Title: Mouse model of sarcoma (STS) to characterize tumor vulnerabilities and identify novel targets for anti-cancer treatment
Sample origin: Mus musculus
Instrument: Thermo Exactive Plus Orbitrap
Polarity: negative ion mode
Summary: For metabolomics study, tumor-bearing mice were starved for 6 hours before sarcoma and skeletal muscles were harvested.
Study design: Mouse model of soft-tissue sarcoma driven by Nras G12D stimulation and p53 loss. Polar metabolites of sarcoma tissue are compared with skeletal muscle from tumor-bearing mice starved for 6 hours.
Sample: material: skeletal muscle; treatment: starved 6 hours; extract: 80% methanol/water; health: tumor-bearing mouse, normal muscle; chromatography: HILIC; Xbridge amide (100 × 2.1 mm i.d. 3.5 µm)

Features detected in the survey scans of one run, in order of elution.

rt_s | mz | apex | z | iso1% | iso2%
216 | 281.045 | 8.4e3 | - | - | -
216 | 105.044 | 8.1e3 | - | - | -
217 | 93.046 | 3.1e5 | 1 | 5 | -
217 | 182.032 | 2.4e5 | 1 | 9 | -
217 | 116.035 | 1.5e5 | 1 | 15 | -
217 | 217.083 | 1.2e5 | 1 | 16 | -
217 | 147.066 | 9.2e4 | - | - | -
217 | 187.072 | 8.6e4 | - | - | -
217 | 190.036 | 7.5e4 | - | - | -
217 | 74.025 | 5.8e4 | - | - | -
217 | 251.104 | 5.5e4 | - | - | -
217 | 139.026 | 5.4e4 | - | - | -
217 | 336.130 | 4.8e4 | - | - | -
217 | 204.088 | 4.5e4 | - | - | -
217 | 152.986 | 4.1e4 | - | - | -
217 | 309.076 | 3.7e4 | - | - | -
217 | 197.022 | 3.6e4 | - | - | -
217 | 224.023 | 3.3e4 | - | - | -
217 | 115.040 | 2.9e4 | - | - | -
217 | 185.022 | 2.5e4 | - | - | -
217 | 357.090 | 2.3e4 | - | - | -
217 | 199.073 | 1.6e4 | - | - | -
217 | 265.119 | 1.6e4 | - | - | -
217 | 249.092 | 1.5e4 | - | - | -
217 | 814.527 | 1.0e4 | - | - | -
217 | 247.112 | 8.5e3 | - | - | -
218 | 119.035 | 2.8e5 | 1 | 7 | -
218 | 75.009 | 2.0e5 | - | - | -
218 | 161.046 | 1.9e5 | 1 | 8 | -
218 | 165.005 | 1.3e5 | - | - | -
218 | 102.020 | 6.9e4 | - | - | -
218 | 147.030 | 6.3e4 | - | - | -
218 | 98.025 | 6.2e4 | - | - | -
218 | 151.985 | 4.8e4 | - | - | -
218 | 221.093 | 4.3e4 | - | - | -
218 | 133.052 | 4.2e4 | - | - | -
218 | 144.506 | 4.0e4 | - | - | -
218 | 223.076 | 3.9e4 | - | - | -
218 | 125.929 | 3.3e4 | - | - | -
218 | 159.066 | 3.2e4 | - | - | -
218 | 80.965 | 3.0e4 | - | - | -
218 | 203.067 | 2.8e4 | - | - | -
218 | 79.957 | 2.5e4 | - | - | -
218 | 257.078 | 2.5e4 | - | - | -
218 | 278.115 | 2.5e4 | - | - | -
218 | 154.016 | 2.4e4 | - | - | -
218 | 142.051 | 2.3e4 | - | - | -
218 | 132.067 | 2.0e4 | - | - | -
218 | 317.099 | 2.0e4 | - | - | -
218 | 86.025 | 1.8e4 | - | - | -
218 | 165.019 | 1.7e4 | - | - | -
218 | 176.057 | 1.6e4 | - | - | -
218 | 123.020 | 1.6e4 | - | - | -
218 | 189.004 | 1.6e4 | - | - | -
218 | 221.067 | 1.6e4 | - | - | -
218 | 297.047 | 1.5e4 | - | - | -
218 | 327.086 | 1.5e4 | - | - | -
218 | 244.130 | 1.4e4 | - | - | -
218 | 235.082 | 8.4e3 | - | - | -
219 | 94.981 | 2.7e5 | - | - | -
219 | 71.014 | 2.7e5 | - | - | -
219 | 145.014 | 2.5e5 | 1 | 7 | -
219 | 143.108 | 2.3e5 | 1 | 12 | -
219 | 787.515 | 1.7e5 | 1 | 26 | -
219 | 305.045 | 1.4e5 | 1 | 13 | -
219 | 149.046 | 1.0e5 | - | - | -
219 | 231.135 | 9.4e4 | 1 | 14 | -
219 | 225.055 | 8.9e4 | - | - | -
219 | 201.124 | 8.9e4 | - | - | -
219 | 163.061 | 6.2e4 | - | - | -
219 | 287.052 | 6.1e4 | - | - | -
219 | 173.057 | 5.2e4 | - | - | -
219 | 247.014 | 5.1e4 | - | - | -
219 | 129.092 | 4.0e4 | - | - | -
219 | 215.165 | 3.7e4 | - | - | -
219 | 159.030 | 3.6e4 | - | - | -
219 | 812.550 | 3.2e4 | 1 | 50 | -
219 | 157.051 | 3.2e4 | - | - | -
219 | 95.952 | 3.1e4 | - | - | -
219 | 155.046 | 2.5e4 | - | - | -
219 | 106.041 | 2.4e4 | - | - | -
219 | 289.038 | 2.4e4 | - | - | -
219 | 864.540 | 2.1e4 | - | - | -
219 | 149.987 | 1.9e4 | - | - | -
219 | 173.046 | 1.8e4 | - | - | -
219 | 246.110 | 1.8e4 | - | - | -
219 | 293.082 | 1.7e4 | - | - | -
219 | 93.035 | 1.7e4 | - | - | -
219 | 272.046 | 1.4e4 | - | - | -
219 | 98.734 | 1.0e4 | - | - | -
219 | 323.118 | 8.8e3 | - | - | -
219 | 289.020 | 8.2e3 | - | - | -
219 | 86.033 | 7.4e3 | - | - | -
221 | 117.026 | 8.7e4 | - | - | -
221 | 96.960 | 7.1e4 | - | - | -
221 | 116.979 | 5.8e4 | - | - | -
221 | 135.990 | 5.0e4 | - | - | -
221 | 113.025 | 5.0e4 | - | - | -
221 | 99.045 | 3.8e4 | - | - | -
221 | 129.056 | 2.8e4 | - | - | -
221 | 171.041 | 2.4e4 | - | - | -
221 | 213.150 | 2.2e4 | - | - | -
221 | 83.025 | 2.2e4 | - | - | -
221 | 896.570 | 2.0e4 | - | - | -
221 | 204.009 | 2.0e4 | - | - | -
221 | 204.034 | 1.9e4 | - | - | -
221 | 160.911 | 1.7e4 | - | - | -
221 | 127.040 | 1.4e4 | - | - | -
221 | 158.046 | 1.3e4 | - | - | -
221 | 162.041 | 1.2e4 | - | - | -
222 | 139.001 | 1.1e5 | - | - | -
222 | 145.051 | 9.8e4 | - | - | -
222 | 177.040 | 2.2e4 | - | - | -
222 | 112.955 | 1.9e4 | - | - | -
222 | 319.048 | 1.5e4 | - | - | -
222 | 175.073 | 1.4e4 | - | - | -
222 | 126.056 | 1.4e4 | - | - | -
222 | 131.046 | 1.3e4 | - | - | -
222 | 304.034 | 1.1e4 | - | - | -
223 | 87.045 | 1.3e5 | - | - | -
223 | 114.936 | 9.4e4 | - | - | -
223 | 117.006 | 6.6e4 | - | - | -
223 | 179.056 | 6.4e4 | - | - | -
223 | 136.033 | 5.8e4 | - | - | -
223 | 144.045 | 4.7e4 | - | - | -
223 | 747.569 | 3.2e4 | - | - | -
223 | 133.052 | 2.6e4 | - | - | -
223 | 890.553 | 2.4e4 | 1 | 85 | -
223 | 125.001 | 2.0e4 | - | - | -
223 | 235.109 | 1.7e4 | - | - | -
223 | 113.036 | 1.6e4 | - | - | -
223 | 102.056 | 1.5e4 | - | - | -
223 | 100.004 | 1.4e4 | - | - | -
223 | 359.043 | 1.3e4 | - | - | -
223 | 137.024 | 1.3e4 | - | - | -
223 | 292.130 | 1.3e4 | - | - | -
223 | 418.282 | 1.3e4 | - | - | -
223 | 175.061 | 1.2e4 | - | - | -
223 | 193.072 | 1.2e4 | - | - | -
223 | 187.061 | 1.2e4 | - | - | -
223 | 98.845 | 8.5e3 | - | - | -
224 | 73.031 | 4.4e4 | - | - | -
224 | 117.001 | 2.3e4 | - | - | -
224 | 117.040 | 2.1e4 | - | - | -
224 | 166.975 | 1.2e4 | - | - | -
226 | 117.006 | 4.9e4 | - | - | -
226 | 152.019 | 3.1e4 | - | - | -
226 | 117.047 | 2.0e4 | - | - | -
227 | 382.275 | 4.5e4 | - | - | -
227 | 207.015 | 4.1e4 | - | - | -
227 | 73.032 | 3.7e4 | - | - | -
227 | 138.020 | 1.9e4 | - | - | -
227 | 281.115 | 1.9e4 | - | - | -
227 | 216.099 | 1.7e4 | - | - | -
227 | 73.033 | 1.6e4 | - | - | -
227 | 872.572 | 1.5e4 | 1 | 33 | -
227 | 96.009 | 1.4e4 | - | - | -
227 | 348.088 | 1.2e4 | - | - | -
227 | 897.572 | 9.9e3 | - | - | -
227 | 233.078 | 9.5e3 | - | - | -
227 | 127.051 | 8.4e3 | - | - | -
228 | 217.119 | 1.7e5 | 1 | 11 | -
228 | 155.002 | 7.0e4 | - | - | -
228 | 850.566 | 5.6e4 | 1 | 53 | -
228 | 241.012 | 5.5e4 | - | - | -
228 | 78.959 | 4.2e4 | - | - | -
228 | 235.063 | 4.0e4 | - | - | -
228 | 342.568 | 3.4e4 | - | - | -
228 | 151.061 | 3.1e4 | - | - | -
228 | 338.110 | 2.0e4 | - | - | -
228 | 109.004 | 1.4e4 | - | - | -
228 | 205.036 | 1.3e4 | - | - | -
228 | 148.062 | 1.2e4 | - | - | -
228 | 233.048 | 1.2e4 | - | - | -
228 | 171.588 | 1.1e4 | - | - | -
228 | 259.007 | 9.5e3 | - | - | -
230 | 838.567 | 2.0e5 | - | - | -
230 | 114.936 | 8.1e4 | - | - | -
230 | 205.052 | 3.7e4 | - | - | -
230 | 840.541 | 1.8e4 | 1 | 69 | -
230 | 235.076 | 1.5e4 | - | - | -
230 | 133.014 | 1.4e4 | - | - | -
230 | 819.592 | 1.1e4 | 1 | 57 | -
230 | 173.093 | 1.1e4 | - | - | -
230 | 344.147 | 9.2e3 | - | - | -
230 | 100.041 | 8.9e3 | - | - | -
230 | 88.049 | 8.6e3 | - | - | -
230 | 240.055 | 7.9e3 | - | - | -
230 | 205.065 | 7.3e3 | - | - | -
231 | 189.058 | 9.8e4 | 1 | 9 | -
231 | 165.041 | 8.1e4 | - | - | -
231 | 91.040 | 6.1e4 | - | - | -
231 | 96.970 | 4.5e4 | - | - | -
231 | 788.552 | 4.4e4 | 1 | 56 | -
231 | 234.067 | 8.8e3 | - | - | -
231 | 171.136 | 8.6e3 | - | - | -
231 | 141.092 | 8.5e3 | - | - | -
231 | 736.495 | 7.8e3 | - | - | -
232 | 132.996 | 1.4e4 | - | - | -
232 | 191.073 | 1.3e4 | - | - | -
232 | 298.106 | 1.3e4 | - | - | -
232 | 154.975 | 1.2e4 | - | - | -
232 | 117.929 | 1.2e4 | - | - | -
232 | 154.947 | 9.9e3 | - | - | -
232 | 136.986 | 9.2e3 | - | - | -
234 | 167.021 | 3.4e5 | 1 | 6 | -
234 | 284.089 | 1.1e5 | 1 | 19 | -
234 | 76.970 | 1.0e5 | - | - | -
234 | 117.016 | 6.6e4 | - | - | -
234 | 196.029 | 6.2e4 | - | - | -
234 | 238.050 | 2.3e4 | - | - | -
234 | 188.061 | 2.0e4 | - | - | -
234 | 777.581 | 1.6e4 | - | - | -
234 | 152.047 | 1.5e4 | - | - | -
234 | 163.025 | 8.2e3 | - | - | -
234 | 119.026 | 7.8e3 | - | - | -
234 | 138.971 | 7.8e3 | - | - | -
234 | 165.979 | 7.6e3 | - | - | -
235 | 839.570 | 1.0e5 | - | - | -
235 | 816.538 | 1.5e4 | 1 | 49 | -
235 | 164.035 | 1.3e4 | - | - | -
235 | 107.987 | 1.3e4 | - | - | -
235 | 89.052 | 9.4e3 | - | - | -
235 | 293.045 | 7.6e3 | - | - | -
235 | 127.004 | 7.2e3 | - | - | -
236 | 87.045 | 1.2e5 | - | - | -
236 | 770.517 | 2.7e4 | 1 | 61 | -
236 | 152.083 | 2.0e4 | - | - | -
236 | 157.013 | 1.8e4 | - | - | -
236 | 96.978 | 1.7e4 | - | - | -
236 | 110.073 | 9.0e3 | - | - | -
236 | 812.525 | 7.3e3 | - | - | -
238 | 155.002 | 8.8e4 | - | - | -
238 | 131.035 | 6.1e4 | - | - | -
238 | 136.028 | 5.5e4 | - | - | -
238 | 187.109 | 2.4e4 | - | - | -
238 | 267.099 | 1.6e4 | - | - | -
239 | 113.055 | 8.7e4 | - | - | -
239 | 116.929 | 6.8e4 | - | - | -
239 | 876.581 | 3.0e4 | 1 | 61 | 18
239 | 687.542 | 1.3e4 | 1 | 52 | -
240 | 761.586 | 3.4e5 | 1 | 46 | -
240 | 814.564 | 1.8e5 | 1 | 47 | -
240 | 92.025 | 9.3e4 | 1 | 5 | -
240 | 195.087 | 2.5e4 | - | - | -
240 | 172.958 | 2.3e4 | - | - | -
240 | 763.563 | 2.3e4 | 1 | 54 | -
240 | 158.912 | 2.2e4 | - | - | -
240 | 179.038 | 2.0e4 | - | - | -
240 | 218.067 | 1.6e4 | - | - | -
240 | 187.042 | 1.3e4 | - | - | -
240 | 84.623 | 1.0e4 | - | - | -
240 | 121.014 | 9.6e3 | - | - | -
240 | 790.526 | 9.3e3 | - | - | -
240 | 112.041 | 9.1e3 | - | - | -
242 | 135.035 | 2.4e4 | - | - | -
242 | 168.034 | 1.2e4 | - | - | -
242 | 361.089 | 1.1e4 | - | - | -
242 | 133.031 | 1.0e4 | - | - | -
242 | 842.555 | 9.6e3 | 1 | 69 | -
242 | 467.328 | 9.4e3 | - | - | -
242 | 764.599 | 8.0e3 | - | - | -
243 | 112.047 | 3.3e4 | - | - | -
243 | 112.045 | 1.3e4 | - | - | -
244 | 788.604 | 1.3e4 | - | - | -
244 | 112.040 | 9.5e3 | - | - | -
246 | 95.980 | 2.4e4 | - | - | -
246 | 96.179 | 1.5e4 | - | - | -
247 | 112.047 | 4.5e4 | - | - | -
247 | 152.035 | 3.1e4 | - | - | -
247 | 94.030 | 8.6e3 | - | - | -
247 | 112.064 | 8.6e3 | - | - | -
247 | 358.297 | 8.3e3 | - | - | -
248 | 111.020 | 3.0e5 | 1 | 6 | -
248 | 119.017 | 2.4e5 | - | - | -
248 | 118.023 | 1.4e5 | - | - | -
248 | 87.009 | 1.0e5 | - | - | -
248 | 279.039 | 9.4e4 | 1 | 11 | 30
248 | 109.041 | 7.4e4 | - | - | -
248 | 303.084 | 7.4e4 | 1 | 10 | -
248 | 110.025 | 6.3e4 | - | - | -
248 | 71.014 | 5.9e4 | - | - | -
248 | 200.056 | 5.7e4 | 1 | 11 | -
248 | 95.025 | 4.3e4 | - | - | -
248 | 333.094 | 4.3e4 | 1 | 17 | -
248 | 135.066 | 3.1e4 | - | - | -
248 | 787.601 | 2.2e4 | - | - | -
248 | 826.564 | 1.8e4 | 1 | 52 | -
248 | 140.035 | 1.6e4 | - | - | -
248 | 115.021 | 1.5e4 | - | - | -
248 | 120.017 | 1.4e4 | - | - | -
248 | 122.025 | 1.3e4 | - | - | -
248 | 894.590 | 1.2e4 | 1 | 48 | -
248 | 306.058 | 1.0e4 | - | - | -
248 | 325.066 | 7.5e3 | - | - | -
250 | 157.123 | 1.2e5 | - | - | -
250 | 113.049 | 7.2e4 | - | - | -
250 | 211.040 | 4.0e4 | - | - | -
250 | 185.155 | 3.6e4 | - | - | -
250 | 202.072 | 3.0e4 | - | - | -
250 | 852.580 | 1.6e4 | 1 | 35 | -
250 | 162.042 | 1.6e4 | - | - | -
250 | 123.056 | 1.5e4 | - | - | -
250 | 244.060 | 1.5e4 | - | - | -
250 | 153.992 | 1.3e4 | - | - | -
250 | 204.051 | 1.1e4 | - | - | -
250 | 302.067 | 1.0e4 | - | - | -
250 | 82.030 | 8.8e3 | - | - | -
250 | 199.077 | 7.4e3 | - | - | -
254 | 112.055 | 4.3e4 | - | - | -
254 | 153.030 | 1.5e4 | - | - | -
254 | 152.035 | 1.4e4 | - | - | -
254 | 256.094 | 1.2e4 | - | - | -
254 | 258.055 | 9.8e3 | - | - | -
254 | 156.001 | 8.2e3 | - | - | -
255 | 157.036 | 8.6e4 | - | - | -
255 | 96.067 | 7.8e4 | - | - | -
255 | 866.556 | 6.1e4 | 1 | 70 | 26
255 | 110.036 | 2.4e4 | - | - | -
255 | 96.066 | 1.4e4 | - | - | -
256 | 129.019 | 1.7e5 | - | - | -
256 | 187.134 | 4.8e4 | 1 | 14 | -
256 | 251.079 | 3.9e4 | 1 | 12 | -
256 | 739.352 | 3.1e4 | - | - | -
256 | 267.109 | 3.0e4 | - | - | -
256 | 207.087 | 2.2e4 | - | - | -
256 | 112.091 | 7.4e3 | - | - | -
258 | 326.111 | 2.3e5 | 1 | 13 | -
258 | 174.041 | 1.4e5 | - | - | -
258 | 266.090 | 1.2e5 | - | - | -
258 | 155.002 | 9.0e4 | - | - | -
258 | 111.009 | 7.5e4 | - | - | -
258 | 114.936 | 6.9e4 | - | - | -
258 | 152.023 | 4.0e4 | - | - | -
258 | 108.020 | 2.2e4 | - | - | -
258 | 223.028 | 2.0e4 | - | - | -
258 | 390.250 | 1.6e4 | - | - | -
258 | 864.668 | 1.2e4 | 1 | 56 | -
258 | 120.020 | 1.1e4 | - | - | -
258 | 112.041 | 1.1e4 | - | - | -
258 | 242.986 | 8.4e3 | - | - | -
258 | 77.970 | 7.2e3 | - | - | -
260 | 790.542 | 1.8e4 | - | - | -
260 | 149.010 | 8.9e3 | - | - | -
262 | 139.985 | 2.2e5 | 1 | 2 | -
262 | 113.055 | 1.5e5 | - | - | -
262 | 151.020 | 1.8e4 | - | - | -
263 | 164.058 | 7.1e4 | 1 | 6 | -
263 | 188.056 | 1.5e4 | - | - | -
264 | 158.034 | 7.7e4 | - | - | -
264 | 239.060 | 3.2e4 | - | - | -
264 | 822.444 | 1.9e4 | - | - | -
264 | 155.046 | 1.5e4 | - | - | -
264 | 720.358 | 8.8e3 | - | - | -
266 | 96.067 | 9.8e4 | - | - | -
266 | 96.179 | 4.2e4 | - | - | -
266 | 281.055 | 1.8e4 | - | - | -
266 | 71.025 | 1.0e4 | - | - | -
267 | 140.010 | 8.9e4 | - | - | -
267 | 172.142 | 6.1e4 | - | - | -
267 | 239.040 | 4.6e4 | - | - | -
267 | 305.099 | 3.9e4 | 1 | 16 | -
267 | 337.063 | 3.4e4 | - | - | -
267 | 115.028 | 9.7e3 | - | - | -
267 | 185.118 | 8.5e3 | - | - | -
267 | 315.081 | 8.4e3 | - | - | -
267 | 193.013 | 8.2e3 | - | - | -
268 | 84.009 | 1.4e4 | - | - | -
268 | 214.995 | 8.8e3 | - | - | -
268 | 124.052 | 8.3e3 | - | - | -
270 | 96.069 | 8.4e3 | - | - | -
271 | 157.031 | 3.5e4 | - | - | -
271 | 157.028 | 1.4e4 | - | - | -
272 | 139.985 | 2.5e5 | - | - | -
272 | 179.019 | 1.2e4 | - | - | -
272 | 157.026 | 7.9e3 | - | - | -
274 | 129.019 | 1.4e5 | - | - | -
274 | 71.014 | 3.6e4 | - | - | -
275 | 764.551 | 1.2e4 | 1 | 43 | -
277 | 141.980 | 2.2e4 | - | - | -
277 | 257.078 | 2.2e4 | - | - | -
278 | 245.043 | 3.1e5 | 1 | 7 | -
278 | 762.513 | 1.7e5 | 1 | 50 | 14
278 | 157.123 | 1.3e5 | - | - | -
278 | 203.104 | 2.9e4 | - | - | -
278 | 163.061 | 2.4e4 | - | - | -
278 | 296.100 | 1.8e4 | - | - | -
279 | 115.076 | 2.0e5 | 1 | 7 | -
279 | 891.600 | 5.4e4 | - | - | -
279 | 158.119 | 3.9e4 | 1 | 10 | -
279 | 201.125 | 1.8e4 | - | - | -
279 | 126.031 | 1.1e4 | - | - | -
279 | 240.099 | 1.1e4 | - | - | -
279 | 99.020 | 7.4e3 | - | - | -
285 | 157.123 | 1.2e5 | - | - | -
285 | 155.002 | 8.7e4 | - | - | -
285 | 788.528 | 8.5e4 | 1 | 49 | -
285 | 163.113 | 1.7e4 | - | - | -
285 | 767.385 | 1.6e4 | - | - | -
285 | 93.512 | 1.3e4 | - | - | -
